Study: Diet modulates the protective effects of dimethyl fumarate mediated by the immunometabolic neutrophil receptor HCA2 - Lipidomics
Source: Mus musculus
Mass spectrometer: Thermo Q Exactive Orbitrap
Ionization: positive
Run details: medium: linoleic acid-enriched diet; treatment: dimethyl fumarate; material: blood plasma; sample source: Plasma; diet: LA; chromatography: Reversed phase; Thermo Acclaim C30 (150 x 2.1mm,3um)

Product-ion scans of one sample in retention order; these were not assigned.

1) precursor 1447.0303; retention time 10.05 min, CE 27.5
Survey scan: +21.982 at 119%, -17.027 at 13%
strong	184.0739
weak	784.5814

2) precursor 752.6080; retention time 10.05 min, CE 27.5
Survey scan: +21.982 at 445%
strong	184.0739
weak	57.0704 / 71.0859 / 85.1016 / 86.0966 / 91.9500

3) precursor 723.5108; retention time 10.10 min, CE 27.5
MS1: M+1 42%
strong	439.2047 / 495.2675 / 551.3303 / 607.3931
weak	55.0289 / 663.4564

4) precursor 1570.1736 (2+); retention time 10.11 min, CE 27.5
strong	611.5061 / 623.5029 / 731.5064 / 732.5100 / 747.4901 / 772.6008 / 784.5889 / 785.5908 / 786.5930 / 790.5717 / 806.5714 / 807.5779 / 1363.8599 / 1570.1654 / 1692.7085 / 1790.0018 / 2155.9639 / 2966.2893

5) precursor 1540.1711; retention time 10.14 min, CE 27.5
strong	184.0739
weak	125.0002

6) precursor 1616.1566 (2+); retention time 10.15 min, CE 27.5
strong	623.5032 / 649.5182 / 747.4982 / 773.5098 / 806.5710 / 832.5867
weak	313.2718 / 471.1986 / 601.5239 / 624.5070 / 625.5090 / 627.5387 / 731.5015 / 748.5022 / 757.5071 / 790.5650 / 1090.3627 / 1676.0114

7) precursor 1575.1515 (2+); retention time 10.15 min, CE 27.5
strong	607.5060 / 608.5079 / 623.5022 / 624.5063 / 731.4999 / 732.5067 / 747.4960 / 748.4989 / 790.5738 / 791.5791 / 806.5713 / 807.5756
weak	585.5248 / 586.5345 / 601.5181 / 808.5728 / 1133.3229 / 1804.8849

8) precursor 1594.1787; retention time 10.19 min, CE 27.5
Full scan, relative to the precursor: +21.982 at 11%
strong	184.0739
weak	125.0002 / 185.0773

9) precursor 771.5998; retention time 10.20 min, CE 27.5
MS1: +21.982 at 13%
strong	184.0739 / 185.0773 / 186.0783
weak	86.0967 / 91.9520

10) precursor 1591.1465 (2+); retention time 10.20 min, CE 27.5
strong	623.5026 / 624.5063 / 747.4958 / 748.4991 / 806.5697 / 807.5732
weak	313.2758 / 491.2550 / 601.5208 / 602.5236

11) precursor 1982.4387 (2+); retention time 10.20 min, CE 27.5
strong	623.5022 / 624.5061 / 747.4955 / 806.5690 / 807.5731
weak	601.5236 / 611.5062 / 623.6067 / 649.5208 / 731.4996 / 748.5026 / 757.5173 / 790.5778 / 794.5723 / 808.5724 / 816.5923 / 832.5771 / 1590.1556

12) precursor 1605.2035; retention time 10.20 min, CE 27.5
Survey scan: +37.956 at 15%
strong	184.0739
weak	124.9996 / 146.9821 / 185.0773 / 198.0896 / 623.5024 / 624.5064 / 649.5179 / 650.5266 / 747.4954 / 748.5034 / 806.5714

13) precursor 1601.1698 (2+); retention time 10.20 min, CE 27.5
strong	528.3458 / 601.5166 / 623.5038 / 624.5081 / 633.5264 / 634.5279 / 649.5201 / 650.5291 / 731.4971 / 732.4997 / 747.4972 / 748.5020 / 757.5186 / 758.5187 / 806.5654 / 807.5768 / 816.5922 / 817.5909

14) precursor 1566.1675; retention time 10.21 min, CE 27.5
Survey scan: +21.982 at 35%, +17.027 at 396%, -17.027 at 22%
strong	184.0739
weak	146.9816 / 623.5008

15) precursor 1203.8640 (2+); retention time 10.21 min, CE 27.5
strong	623.5028 / 624.5090 / 633.5286 / 649.5187 / 731.5011 / 747.4973 / 757.5150 / 806.5696 / 807.5777 / 816.5962
weak	607.5126 / 634.5334 / 710.8475 / 748.5014 / 758.5168 / 790.5649 / 798.6281 / 817.5876

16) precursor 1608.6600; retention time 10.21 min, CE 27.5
strong	184.0738
weak	124.9997 / 146.9821 / 185.0766 / 198.0890 / 528.3495 / 623.4981 / 624.5048 / 633.5297 / 649.5216 / 650.5227 / 747.5004 / 757.5191 / 773.5118 / 806.5731 / 832.5930

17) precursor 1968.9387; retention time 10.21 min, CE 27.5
strong	184.0738 / 623.5004
weak	146.9817 / 185.0768 / 198.0890 / 624.5101 / 731.4979 / 747.4965 / 806.5671 / 807.5751 / 1390.7969

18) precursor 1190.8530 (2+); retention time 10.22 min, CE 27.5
strong	607.5105 / 623.5050 / 624.5112 / 731.5016 / 747.4907 / 790.5806 / 806.5678 / 2069.6260
weak	253.0615 / 440.6758 / 545.5308 / 596.5202 / 608.5128 / 638.9106 / 732.5108 / 1024.6895 / 1034.9989 / 2068.7048

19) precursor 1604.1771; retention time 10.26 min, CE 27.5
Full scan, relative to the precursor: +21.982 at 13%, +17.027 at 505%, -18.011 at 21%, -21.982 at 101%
strong	184.0740 / 623.5014
weak	125.0003 / 146.9823 / 185.0777 / 624.5083 / 649.5156 / 747.4937 / 806.5704

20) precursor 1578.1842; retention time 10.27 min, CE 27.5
strong	184.0741

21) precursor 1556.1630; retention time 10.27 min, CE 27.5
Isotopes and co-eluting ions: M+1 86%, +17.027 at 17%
strong	184.0740

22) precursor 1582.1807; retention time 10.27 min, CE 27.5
strong	184.0740
weak	185.0777 / 623.5050

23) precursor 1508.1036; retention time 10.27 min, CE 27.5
strong	184.0740
weak	185.0775

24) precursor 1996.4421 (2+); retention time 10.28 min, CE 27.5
strong	623.5039 / 624.5066 / 649.5222 / 673.5219 / 747.4949 / 748.4994 / 797.5218 / 806.5684 / 807.5735 / 832.5903
weak	650.5168 / 749.5095 / 773.5092 / 784.5904 / 808.5739 / 848.6003 / 856.5917 / 2676.2488

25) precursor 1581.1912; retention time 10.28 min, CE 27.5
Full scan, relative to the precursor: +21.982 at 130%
strong	184.0740
weak	124.9995 / 185.0780 / 186.0775

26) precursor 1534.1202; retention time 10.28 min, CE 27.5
strong	184.0739
weak	125.0004 / 185.0772

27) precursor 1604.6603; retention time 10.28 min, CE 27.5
strong	184.0739
weak	125.0002 / 146.9822 / 185.0774 / 623.5024 / 747.5038

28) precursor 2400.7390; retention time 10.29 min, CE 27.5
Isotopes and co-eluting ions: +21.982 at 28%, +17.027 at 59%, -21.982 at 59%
strong	184.0738 / 198.0894 / 623.5042 / 624.5040 / 649.5215 / 673.5228 / 747.4960 / 748.5007 / 797.5011 / 806.5715 / 807.5781
weak	313.2734 / 650.5217 / 773.5162 / 832.5876 / 856.5948 / 1623.1028 / 2047.5094

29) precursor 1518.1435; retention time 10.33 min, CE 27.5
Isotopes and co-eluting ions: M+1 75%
strong	184.0739
weak	125.0001

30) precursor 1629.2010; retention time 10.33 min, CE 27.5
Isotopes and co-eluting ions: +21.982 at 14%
strong	184.0739
weak	146.9823 / 185.0773 / 623.5037 / 649.5187 / 673.5200 / 674.5150

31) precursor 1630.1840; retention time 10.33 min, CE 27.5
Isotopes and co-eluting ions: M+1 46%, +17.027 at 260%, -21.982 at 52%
strong	184.0739
weak	124.9998 / 146.9821 / 185.0773 / 198.0891 / 623.5025 / 624.5066 / 649.5217 / 673.5198 / 674.5237 / 747.5019

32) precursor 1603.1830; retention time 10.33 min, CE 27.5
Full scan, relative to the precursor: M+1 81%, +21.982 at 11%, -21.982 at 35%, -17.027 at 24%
strong	184.0739
weak	124.9996 / 185.0773

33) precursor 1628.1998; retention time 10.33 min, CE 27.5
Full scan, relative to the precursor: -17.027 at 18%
strong	184.0739
weak	124.9996 / 146.9815 / 623.5079 / 673.5223

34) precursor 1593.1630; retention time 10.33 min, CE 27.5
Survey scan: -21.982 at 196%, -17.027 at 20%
strong	184.0739
weak	124.9998 / 146.9818 / 185.0770 / 623.5059

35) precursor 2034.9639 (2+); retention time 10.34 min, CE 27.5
strong	623.5031 / 624.5099 / 649.5190 / 650.5255 / 673.5185 / 674.5195 / 747.4970 / 773.5146 / 797.5159 / 798.5093 / 806.5711 / 807.5737 / 832.5862 / 833.5915 / 834.6030 / 856.5846 / 857.5887 / 858.5980

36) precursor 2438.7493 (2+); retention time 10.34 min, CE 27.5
strong	623.5019 / 624.5079 / 649.5168 / 650.5247 / 673.5198 / 674.5244 / 747.4928 / 748.5070 / 756.5561 / 773.5143 / 797.5125 / 798.5064 / 806.5717 / 807.5735 / 832.5781 / 833.5880 / 856.5864 / 857.5898

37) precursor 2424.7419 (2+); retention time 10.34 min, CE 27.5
strong	623.5059 / 624.5093 / 649.5203 / 673.5217 / 674.5252 / 747.5004 / 756.5549 / 797.5126 / 798.5154 / 806.5639 / 807.5732 / 832.5867 / 856.5849 / 857.5865
weak	694.5115 / 748.4993 / 834.6002 / 4107.4028

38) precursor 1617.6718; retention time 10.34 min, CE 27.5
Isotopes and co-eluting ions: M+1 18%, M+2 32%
strong	184.0739
weak	124.9998 / 623.5046

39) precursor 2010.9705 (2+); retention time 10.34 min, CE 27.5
strong	507.4148 / 623.5054 / 624.5099 / 649.5145 / 673.5217 / 674.5204 / 773.5087 / 784.5859 / 797.5132 / 798.5104 / 806.5714 / 807.5746 / 832.5894 / 833.5895 / 834.6021 / 835.6109 / 856.5949 / 858.5943

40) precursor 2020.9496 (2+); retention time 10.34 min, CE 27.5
strong	623.5015 / 624.5067 / 649.5204 / 673.5186 / 674.5214 / 694.5234 / 747.4956 / 748.5041 / 753.5906 / 756.5558 / 773.5102 / 797.5125 / 806.5674 / 807.5764 / 832.5916 / 834.6033 / 856.5839 / 857.5871

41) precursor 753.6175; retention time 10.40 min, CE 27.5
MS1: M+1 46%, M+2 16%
strong	184.0740 / 570.5242
weak	86.0967 / 91.9508 / 146.9821 / 694.5153

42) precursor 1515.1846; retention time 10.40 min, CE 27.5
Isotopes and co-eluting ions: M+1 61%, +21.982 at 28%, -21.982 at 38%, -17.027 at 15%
strong	184.0739
weak	125.0004 / 507.2402

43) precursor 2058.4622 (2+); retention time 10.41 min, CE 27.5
strong	649.5212 / 673.5172 / 674.5184 / 797.5081 / 798.5157 / 832.5953 / 856.5812 / 857.5875
weak	612.6018 / 676.6046 / 747.4986 / 756.5576 / 758.1335 / 782.5687 / 858.5854 / 1754.5743 / 2205.1719

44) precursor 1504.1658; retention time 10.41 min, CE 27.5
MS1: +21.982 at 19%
strong	184.0738
weak	125.0003 / 185.0779

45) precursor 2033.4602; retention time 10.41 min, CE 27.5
strong	146.9821 / 184.0741 / 673.5195 / 674.5231 / 797.5120 / 856.5905
weak	198.0899 / 577.5269 / 599.5062 / 600.5097 / 623.5031 / 649.5172 / 723.4963 / 782.5723 / 798.5142 / 857.5955 / 964.9960 / 1305.5441

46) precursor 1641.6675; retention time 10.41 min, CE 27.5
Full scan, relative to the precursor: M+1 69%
strong	146.9823 / 184.0740 / 623.5026 / 624.5128 / 649.5255 / 673.5172 / 674.5219 / 797.5191
weak	313.2737 / 396.3478 / 582.3923 / 747.4999 / 773.5189 / 798.5195 / 856.5911 / 857.5957 / 997.6731 / 1577.2715

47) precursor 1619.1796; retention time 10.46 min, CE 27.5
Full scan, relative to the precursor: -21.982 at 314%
strong	184.0739
weak	185.0772

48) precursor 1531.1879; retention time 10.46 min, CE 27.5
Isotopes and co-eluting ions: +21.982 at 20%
strong	184.0739
weak	125.0005 / 146.9818 / 185.0771 / 599.5026 / 723.4989 / 782.5632

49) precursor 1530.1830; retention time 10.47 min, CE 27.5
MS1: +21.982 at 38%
strong	184.0739
weak	125.0002 / 146.9823

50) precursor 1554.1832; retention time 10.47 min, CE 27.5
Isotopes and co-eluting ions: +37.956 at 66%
strong	184.0739

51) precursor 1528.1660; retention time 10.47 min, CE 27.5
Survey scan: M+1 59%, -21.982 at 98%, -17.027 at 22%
strong	184.0738
weak	125.0002

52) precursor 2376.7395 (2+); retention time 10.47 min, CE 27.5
strong	599.5028 / 664.5762 / 673.5192 / 723.4973 / 782.5652 / 783.5757 / 797.5132 / 856.5827 / 2409.8940
weak	674.5203 / 843.4884 / 1052.4349 / 1054.9049 / 2499.7856

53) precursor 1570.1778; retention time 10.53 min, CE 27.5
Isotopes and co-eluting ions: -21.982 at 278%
strong	184.0740
weak	185.0774

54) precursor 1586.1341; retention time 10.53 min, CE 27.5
strong	184.0740

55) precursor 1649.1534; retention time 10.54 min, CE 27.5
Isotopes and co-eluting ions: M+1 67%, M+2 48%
strong	184.0739
weak	124.9998 / 760.5889

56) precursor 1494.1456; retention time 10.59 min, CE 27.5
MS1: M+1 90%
strong	184.0740
weak	125.0002

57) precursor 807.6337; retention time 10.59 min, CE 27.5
strong	184.0740
weak	86.0967 / 91.9526 / 185.0778

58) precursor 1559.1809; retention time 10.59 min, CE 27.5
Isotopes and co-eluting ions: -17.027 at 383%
strong	184.0739
weak	185.0778

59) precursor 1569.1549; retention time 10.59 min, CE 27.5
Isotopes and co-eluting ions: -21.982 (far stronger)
strong	146.9821 / 184.0740 / 599.5007 / 625.5156 / 626.5244
weak	185.0774 / 577.5194 / 578.5228 / 600.5030 / 723.4984 / 724.5009 / 749.5173 / 750.5185 / 782.5747 / 783.5739 / 808.5828 / 809.5888 / 1436.1768

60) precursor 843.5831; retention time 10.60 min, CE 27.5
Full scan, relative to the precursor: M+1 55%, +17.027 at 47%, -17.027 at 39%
strong	91.9519 / 193.1024
weak	77.9308 / 97.1341 / 254.8377 / 307.0935 / 462.2531 / 467.3594

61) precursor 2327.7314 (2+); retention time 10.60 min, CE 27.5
strong	523.4230 / 561.0007 / 599.5043 / 618.7368 / 723.4946 / 749.5032 / 760.5902 / 782.5711 / 808.5872 / 2215.4819

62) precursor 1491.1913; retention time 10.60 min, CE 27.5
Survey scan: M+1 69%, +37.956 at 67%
strong	184.0738
weak	125.0006 / 1431.5908

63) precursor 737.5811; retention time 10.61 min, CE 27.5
strong	91.9499 / 184.0739 / 185.0776 / 186.0786
weak	86.0967 / 91.9560 / 187.0817

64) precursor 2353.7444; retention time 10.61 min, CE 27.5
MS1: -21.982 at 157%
strong	184.0734 / 273.0596 / 448.6406 / 568.3440 / 599.4999 / 674.5108 / 698.1765 / 782.5727 / 855.4630 / 2303.6118

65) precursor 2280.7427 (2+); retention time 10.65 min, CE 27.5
strong	760.5878 / 761.5914 / 1520.1718 / 1521.1721
weak	774.6036

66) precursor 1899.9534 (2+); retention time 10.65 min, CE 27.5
strong	760.5876 / 761.5920 / 1520.1687 / 1521.1736
weak	762.5936 / 774.6083 / 1522.1549

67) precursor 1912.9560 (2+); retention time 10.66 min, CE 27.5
strong	760.5877 / 761.5897 / 786.6017 / 1520.1755
weak	599.5067 / 600.5095 / 723.4995 / 724.4982 / 762.5988 / 774.5989 / 782.5668 / 783.5781 / 784.5751 / 787.6057 / 1521.1691 / 1522.1774 / 1546.1820 / 1547.1953

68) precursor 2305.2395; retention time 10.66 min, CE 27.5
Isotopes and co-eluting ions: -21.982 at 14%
strong	184.0740 / 599.5033 / 723.4960 / 782.5699 / 783.5723
weak	185.0773 / 198.0898 / 577.5210 / 578.5234 / 600.5059 / 601.5089 / 724.5011 / 760.5903 / 784.5750 / 808.5865

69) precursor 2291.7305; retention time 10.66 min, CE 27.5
strong	184.0740 / 599.5024 / 723.4974 / 782.5704
weak	185.0771 / 198.0900 / 577.5263 / 600.5107 / 724.5057 / 760.5906 / 783.5746

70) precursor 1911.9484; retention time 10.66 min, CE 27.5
strong	184.0740 / 599.5024 / 723.4955 / 782.5702
weak	146.9823 / 185.0767 / 198.0896 / 577.5204 / 600.5074 / 724.4969 / 760.5893 / 783.5681

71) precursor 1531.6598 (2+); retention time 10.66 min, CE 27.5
strong	577.5205 / 599.5027 / 600.5057 / 723.4960 / 760.5935 / 782.5696 / 783.5725
weak	504.3509 / 578.5242 / 724.5045 / 761.5966 / 774.6069 / 1151.3734 / 1151.8638 / 1431.1058 / 1501.8285 / 1521.1625 / 1740.4354

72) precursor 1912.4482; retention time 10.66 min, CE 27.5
strong	184.0740 / 599.5034 / 782.5692
weak	146.9823 / 185.0778 / 198.0900 / 577.5204 / 600.5060 / 723.4960 / 724.4987 / 760.5909 / 783.5729

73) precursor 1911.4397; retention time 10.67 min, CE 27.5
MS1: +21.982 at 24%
strong	184.0739 / 599.5024 / 723.4979 / 782.5692
weak	146.9823 / 198.0901 / 577.5215 / 600.5032 / 760.5833 / 783.5758

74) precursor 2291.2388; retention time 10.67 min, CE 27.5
strong	184.0740 / 599.5028 / 782.5671
weak	185.0770 / 198.0891 / 577.5186 / 600.5048 / 723.4942 / 760.5905 / 783.5766 / 811.3261 / 1312.0713 / 1542.1630 / 1765.3688
